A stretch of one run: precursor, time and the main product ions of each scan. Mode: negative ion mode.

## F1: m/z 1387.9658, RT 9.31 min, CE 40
m=1387.9631 h=100
m=152.9949 h=61
m=281.2488 h=56
m=253.2169 h=38
m=267.2335 h=23
m=227.2016 h=21
m=241.2172 h=18
m=671.4621 h=16
m=685.4804 h=14
m=659.4655 h=14
m=645.4495 h=11
m=417.2405 h=10
m=255.2326 h=8
m=363.1948 h=6
m=657.4531 h=6
m=301.7825 h=5
m=389.2080 h=5
m=631.4433 h=5
m=96.9682 h=4
m=377.2072 h=4
m=699.5010 h=3
m=269.2486 h=3

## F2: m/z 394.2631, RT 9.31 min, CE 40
m=61.9872 h=100
m=59.0127 h=35
m=233.2421 h=25
m=301.8128 h=23
m=271.2802 h=20

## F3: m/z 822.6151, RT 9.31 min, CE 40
m=61.9871 h=100
m=301.7750 h=9
m=70.9228 h=4
m=299.9317 h=4
m=97.0183 h=4
m=140.0222 h=4
m=251.9529 h=3
m=135.9729 h=3
m=97.0265 h=3

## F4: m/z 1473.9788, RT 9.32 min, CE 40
m=1473.9778 h=100
m=281.2487 h=46
m=152.9950 h=25
m=279.2329 h=23
m=253.2173 h=20
m=305.2481 h=12
m=301.7737 h=7
m=254.9434 h=5
m=301.8169 h=4
m=829.4382 h=2
m=214.9512 h=2
m=881.4771 h=2
m=857.4902 h=2
m=134.9845 h=2
m=310.9715 h=2
m=276.1894 h=2
m=205.9046 h=2
m=417.2394 h=1
m=177.9548 h=1
m=758.2651 h=1
m=829.2698 h=1

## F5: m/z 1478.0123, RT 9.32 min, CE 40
m=1478.0078 h=100
m=281.2487 h=62
m=152.9949 h=60
m=279.2334 h=39
m=305.2490 h=31
m=697.4838 h=29
m=723.4982 h=27
m=415.2276 h=11
m=721.4829 h=9
m=441.2413 h=8
m=417.2419 h=7
m=699.4993 h=7
m=253.2171 h=6
m=301.7867 h=6
m=281.2145 h=4
m=433.2389 h=3
m=459.2507 h=3
m=753.5148 h=3
m=749.5210 h=3
m=307.2658 h=3
m=833.4783 h=3
m=445.8944 h=3

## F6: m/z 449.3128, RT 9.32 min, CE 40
m=301.7943 h=100
m=375.1575 h=89
m=425.7886 h=83
m=65.8914 h=73
m=129.9909 h=72

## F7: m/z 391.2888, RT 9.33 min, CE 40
m=59.0126 h=100
m=301.7841 h=5
m=331.2672 h=2

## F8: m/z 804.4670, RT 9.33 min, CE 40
m=479.4839 h=100
m=804.4655 h=34
m=301.7921 h=14
m=641.5907 h=8
m=329.1005 h=8
m=396.9695 h=8
m=95.0604 h=8
m=350.9197 h=8
m=285.0606 h=8
m=785.6290 h=7
m=365.2126 h=7

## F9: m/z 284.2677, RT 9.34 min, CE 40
m=284.2675 h=100
m=266.8505 h=5
m=63.9544 h=5
m=161.8159 h=5
m=63.8972 h=5

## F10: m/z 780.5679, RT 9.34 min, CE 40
m=61.9871 h=100
m=301.8001 h=6
m=92.7213 h=4
m=144.3723 h=4
m=245.7058 h=3
m=280.2698 h=3

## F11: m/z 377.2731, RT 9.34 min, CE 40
m=301.7725 h=100
m=301.8095 h=97
m=215.4390 h=61
m=121.3034 h=48
m=79.5295 h=47
m=167.2099 h=42

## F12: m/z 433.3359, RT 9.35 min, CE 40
m=59.0125 h=100
m=301.7881 h=23
m=323.2537 h=14
m=61.9617 h=13

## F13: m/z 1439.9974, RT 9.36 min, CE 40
m=1439.9961 h=100
m=281.2488 h=63
m=152.9949 h=57
m=279.2332 h=50
m=267.2332 h=38
m=685.4807 h=28
m=697.4826 h=25
m=253.2174 h=23
m=415.2235 h=10
m=417.2433 h=8
m=699.4970 h=7
m=403.2265 h=7
m=711.5017 h=7
m=295.2646 h=7
m=683.4666 h=7
m=671.4674 h=6
m=301.7888 h=5
m=293.2482 h=5
m=159.9974 h=4
m=389.2112 h=4
m=421.2325 h=3
m=435.2539 h=3

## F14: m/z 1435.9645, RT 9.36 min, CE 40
m=1435.9629 h=100
m=281.2482 h=40
m=253.2173 h=39
m=267.2335 h=27
m=152.9946 h=24
m=254.9439 h=5
m=829.4406 h=4
m=843.4584 h=3
m=301.7997 h=2
m=310.9716 h=2
m=214.9527 h=2
m=373.7879 h=2
m=407.8746 h=2
m=607.1080 h=2
m=293.1726 h=1
m=176.8744 h=1
m=130.8271 h=1

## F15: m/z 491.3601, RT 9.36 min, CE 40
m=301.7749 h=100
m=301.8174 h=44
m=295.3021 h=17
m=115.0288 h=17

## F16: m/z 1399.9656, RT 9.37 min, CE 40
m=253.2170 h=100
m=1399.9576 h=90
m=281.2487 h=54
m=152.9948 h=48
m=671.4683 h=47
m=389.2092 h=23
m=279.2324 h=10
m=301.7883 h=9
m=417.2392 h=9
m=255.2333 h=8
m=407.2211 h=7
m=643.4444 h=7
m=699.4938 h=6
m=227.2012 h=5
m=1332.1836 h=5
m=807.4642 h=4
m=428.9936 h=4
m=499.9757 h=4
m=199.0719 h=4

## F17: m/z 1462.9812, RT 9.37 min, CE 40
m=1462.9821 h=100
m=281.2492 h=27
m=152.9949 h=24
m=279.2321 h=20
m=267.2341 h=15
m=253.2177 h=10
m=282.2523 h=7
m=1451.3073 h=4
m=268.2375 h=4
m=627.0436 h=4
m=218.9214 h=3

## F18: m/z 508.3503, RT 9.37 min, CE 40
m=61.9869 h=100
m=301.7891 h=48
m=123.0764 h=26
m=101.8858 h=22
m=218.7644 h=22
m=120.0597 h=21
m=61.9842 h=21
m=107.9837 h=20
m=88.0300 h=19
m=59.0129 h=19

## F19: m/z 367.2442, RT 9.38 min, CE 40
m=331.0703 h=100
m=301.7790 h=92
m=269.9299 h=91
m=239.2393 h=89
m=326.0681 h=88
m=180.8153 h=70

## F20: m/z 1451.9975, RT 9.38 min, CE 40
m=1451.9940 h=100
m=281.2488 h=73
m=152.9949 h=48
m=253.2173 h=28
m=279.2332 h=23
m=697.4832 h=18
m=699.4994 h=17
m=695.4659 h=16
m=671.4662 h=15
m=417.2407 h=14
m=723.4979 h=14
m=305.2484 h=14
m=389.2095 h=7
m=415.2264 h=5
m=277.2185 h=4
m=441.2400 h=4
m=831.4678 h=3
m=433.2350 h=3
m=435.2528 h=2
m=833.4731 h=2
m=407.2218 h=2
m=301.8028 h=2

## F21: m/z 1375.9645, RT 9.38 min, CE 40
m=1375.9648 h=100
m=227.2014 h=52
m=255.2330 h=51
m=152.9950 h=49
m=281.2491 h=41
m=673.4841 h=33
m=645.4529 h=31
m=391.2291 h=8
m=363.1979 h=8
m=96.9687 h=6
m=409.2398 h=4
m=762.2437 h=3
m=152.8846 h=3
m=489.7556 h=3
m=417.2445 h=3
m=571.3402 h=3
m=446.2583 h=3
m=227.1608 h=3
m=209.9450 h=3
m=114.0996 h=3
m=368.8067 h=3

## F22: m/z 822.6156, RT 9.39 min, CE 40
m=61.9871 h=100
m=301.7996 h=5
m=279.9312 h=3
m=97.9937 h=2

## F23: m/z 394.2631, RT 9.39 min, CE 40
m=61.9871 h=100
m=301.7954 h=31
m=59.0127 h=14
m=178.2075 h=13

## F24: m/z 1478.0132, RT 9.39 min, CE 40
m=1478.0088 h=100
m=281.2486 h=86
m=152.9948 h=66
m=279.2328 h=51
m=305.2490 h=37
m=697.4805 h=26
m=723.4975 h=17
m=721.4889 h=14
m=417.2430 h=13
m=415.2219 h=12
m=699.4982 h=11
m=253.2184 h=8
m=441.2431 h=7
m=307.2632 h=5
m=435.2534 h=4
m=301.7971 h=4
m=267.2310 h=3
m=448.4047 h=3
m=143.9769 h=3

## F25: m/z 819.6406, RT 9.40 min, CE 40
m=627.5135 h=100
m=759.6245 h=29
m=301.7725 h=27
m=642.3714 h=23
m=316.1688 h=23
m=82.8777 h=19
m=282.9629 h=19
m=69.9921 h=18

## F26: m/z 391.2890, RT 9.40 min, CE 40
m=59.0126 h=100
m=301.7891 h=2
m=331.2676 h=2

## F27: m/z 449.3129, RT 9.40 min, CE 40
m=301.7975 h=100
m=171.1551 h=11
m=53.5965 h=10
m=70.2758 h=9

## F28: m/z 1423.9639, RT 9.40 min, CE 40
m=1423.9618 h=100
m=281.2490 h=56
m=253.2172 h=36
m=152.9948 h=31
m=255.2329 h=29
m=227.2005 h=10
m=254.9449 h=5
m=829.4393 h=4
m=301.7884 h=4
m=253.1895 h=3
m=831.4415 h=3
m=310.9716 h=3
m=214.9500 h=2
m=1159.7410 h=2
m=337.8982 h=2
m=134.9833 h=2
m=104.0446 h=2

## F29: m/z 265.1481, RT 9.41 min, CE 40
m=96.9590 h=100
m=265.1480 h=94

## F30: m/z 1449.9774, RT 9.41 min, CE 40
m=1449.9788 h=100
m=281.2485 h=77
m=253.2173 h=37
m=152.9951 h=28
m=829.4473 h=5
m=857.4714 h=5
m=254.9441 h=4
m=301.7771 h=3
m=161.1068 h=3
m=310.9708 h=2
m=417.2458 h=2
m=134.9848 h=2
m=301.8102 h=2
m=1354.2692 h=2
m=161.1197 h=2
m=1149.9260 h=2
m=389.2104 h=2
m=364.2469 h=2

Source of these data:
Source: Homo sapiens
MS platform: Thermo Q Exactive HF hybrid Orbitrap
Material: A549 cells
Treatment: mock infection (DMEM only)
Strain: A549
Time: 4 days
Dataset: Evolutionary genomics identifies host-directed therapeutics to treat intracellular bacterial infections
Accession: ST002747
